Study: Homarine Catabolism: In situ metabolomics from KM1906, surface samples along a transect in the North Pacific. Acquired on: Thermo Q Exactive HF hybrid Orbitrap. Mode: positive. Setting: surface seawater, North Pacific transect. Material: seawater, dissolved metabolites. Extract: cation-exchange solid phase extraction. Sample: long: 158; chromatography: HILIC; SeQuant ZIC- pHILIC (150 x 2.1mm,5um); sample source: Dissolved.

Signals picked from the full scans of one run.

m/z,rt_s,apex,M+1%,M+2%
91.055,3,7.9e5,-,-
73.066,3,6.7e5,-,-
101.060,3,5.1e5,-,-
71.050,3,3.3e5,-,-
77.039,3,3.0e5,-,-
105.045,3,3.0e5,-,-
83.086,3,2.9e5,-,-
219.048,3,2.6e5,-,-
107.086,3,2.1e5,-,-
109.102,3,1.5e5,-,-
169.122,3,1.2e5,-,-
214.090,4,8.9e7,11,5
231.116,4,1.1e7,11,4
158.027,4,5.5e6,7,-
141.001,4,2.2e6,-,-
102.092,4,2.0e6,-,-
95.050,4,1.9e6,-,-
61.040,4,1.6e6,-,-
212.074,4,1.4e6,-,-
100.076,4,1.2e6,-,-
228.069,4,1.1e6,11,-
60.045,4,8.2e5,-,-
210.059,4,6.8e5,-,-
230.085,4,4.9e5,-,-
170.027,4,2.8e5,-,-
99.056,4,1.5e5,-,-
100.040,4,1.5e5,-,-
136.022,4,1.1e5,-,-
96.045,4,1.0e5,-,-
227.669,4,1.0e5,-,-
72.082,5,5.8e7,4,-
74.097,5,5.3e7,-,-
88.076,5,3.0e7,5,-
116.107,5,2.9e7,-,-
114.092,5,2.6e7,-,-
132.102,5,2.5e7,-,-
112.076,5,2.3e7,-,-
70.066,5,9.4e6,4,-
131.118,5,2.6e6,-,-
94.066,5,2.3e6,-,-
